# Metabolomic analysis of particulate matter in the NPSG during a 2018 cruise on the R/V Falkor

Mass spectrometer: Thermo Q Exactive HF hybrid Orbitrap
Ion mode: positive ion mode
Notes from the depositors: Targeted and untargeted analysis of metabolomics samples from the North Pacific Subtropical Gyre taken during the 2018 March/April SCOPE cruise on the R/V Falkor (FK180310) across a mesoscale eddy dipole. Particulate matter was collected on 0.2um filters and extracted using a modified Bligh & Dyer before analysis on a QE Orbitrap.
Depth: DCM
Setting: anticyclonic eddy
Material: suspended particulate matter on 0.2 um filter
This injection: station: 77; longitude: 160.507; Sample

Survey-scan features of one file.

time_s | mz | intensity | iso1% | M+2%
287 | 244.118 | 5.6e4 | - | -
287 | 214.107 | 5.3e4 | - | -
288 | 311.020 | 8.9e4 | - | -
288 | 104.107 | 6.9e4 | - | -
288 | 253.105 | 6.1e4 | - | -
288 | 462.270 | 5.5e4 | - | -
288 | 265.143 | 5.5e4 | - | -
288 | 362.254 | 5.4e4 | - | -
288 | 288.217 | 4.8e4 | - | -
289 | 228.098 | 1.4e5 | - | -
289 | 321.211 | 5.7e4 | - | -
289 | 230.175 | 5.7e4 | - | -
289 | 323.187 | 5.1e4 | - | -
291 | 279.159 | 5.2e4 | - | -
291 | 118.123 | 5.0e4 | - | -
291 | 110.069 | 4.9e4 | - | -
294 | 126.092 | 4.9e4 | - | -
295 | 295.153 | 5.1e4 | - | -
295 | 280.264 | 1.2e5 | - | -
295 | 181.031 | 5.7e4 | - | -
295 | 240.142 | 5.6e4 | - | -
296 | 232.191 | 5.8e4 | - | -
296 | 281.175 | 5.6e4 | - | -
296 | 315.301 | 5.5e4 | - | -
297 | 313.045 | 5.5e4 | - | -
297 | 85.029 | 5.4e4 | - | -
298 | 172.170 | 6.2e4 | - | -
298 | 309.169 | 5.5e4 | - | -
298 | 243.207 | 5.4e4 | - | -
298 | 237.911 | 5.3e4 | - | -
298 | 359.206 | 5.3e4 | - | -
298 | 113.071 | 5.3e4 | - | -
298 | 120.973 | 5.0e4 | - | -
298 | 257.101 | 4.9e4 | - | -
298 | 147.984 | 4.9e4 | - | -
298 | 165.071 | 4.8e4 | - | -
299 | 313.143 | 5.4e4 | - | -
299 | 116.079 | 4.8e4 | - | -
299 | 383.205 | 4.8e4 | - | -
300 | 187.144 | 6.9e4 | - | -
301 | 114.055 | 6.9e4 | - | -
303 | 185.154 | 8.8e4 | - | -
303 | 88.051 | 4.3e4 | - | -
303 | 256.264 | 4.3e4 | - | -
304 | 157.122 | 5.6e4 | - | -
304 | 343.212 | 5.0e4 | - | -
304 | 214.107 | 4.9e4 | - | -
305 | 313.126 | 6.6e4 | - | -
305 | 339.180 | 5.9e4 | - | -
306 | 110.069 | 5.5e4 | - | -
306 | 107.050 | 5.2e4 | - | -
308 | 326.056 | 1.2e5 | - | -
308 | 462.270 | 5.4e4 | - | -
308 | 158.101 | 5.2e4 | - | -
308 | 365.237 | 5.0e4 | - | -
309 | 114.559 | 6.2e4 | - | -
309 | 182.118 | 6.1e4 | - | -
309 | 393.231 | 5.0e4 | - | -
311 | 118.123 | 5.0e4 | - | -
312 | 151.144 | 1.6e5 | - | -
312 | 153.102 | 6.2e4 | - | -
312 | 147.984 | 5.5e4 | - | -
312 | 369.189 | 5.2e4 | - | -
313 | 401.125 | 1.6e5 | - | -
313 | 119.069 | 5.3e4 | - | -
315 | 384.109 | 7.3e4 | - | -
315 | 222.149 | 7.1e4 | - | -
315 | 464.286 | 6.7e4 | - | -
315 | 336.238 | 6.7e4 | - | -
315 | 313.996 | 5.8e4 | - | -
315 | 367.094 | 5.7e4 | - | -
315 | 97.102 | 4.9e4 | - | -
316 | 223.097 | 6.6e4 | - | -
316 | 494.296 | 5.5e4 | - | -
316 | 362.254 | 7.0e4 | - | -
316 | 278.211 | 4.9e4 | - | -
317 | 131.163 | 1.6e5 | - | -
317 | 385.221 | 5.5e4 | - | -
318 | 197.122 | 1.9e5 | - | -
318 | 169.122 | 1.4e5 | - | -
318 | 292.139 | 9.7e4 | - | -
318 | 128.076 | 9.5e4 | - | -
318 | 196.116 | 7.6e4 | - | -
318 | 182.118 | 7.6e4 | - | -
318 | 214.107 | 6.6e4 | - | -
318 | 358.222 | 5.8e4 | - | -
318 | 310.310 | 5.8e4 | - | -
318 | 240.142 | 5.5e4 | - | -
319 | 221.154 | 6.4e4 | - | -
319 | 140.107 | 5.8e4 | - | -
319 | 165.071 | 5.8e4 | - | -
319 | 291.144 | 4.6e4 | - | -
320 | 273.133 | 1.2e5 | - | -
320 | 339.180 | 7.8e4 | - | -
320 | 251.985 | 6.7e4 | - | -
320 | 99.038 | 5.9e4 | - | -
320 | 258.170 | 5.5e4 | - | -
320 | 117.103 | 5.1e4 | - | -
321 | 167.118 | 5.8e4 | - | -
321 | 478.301 | 5.8e4 | - | -
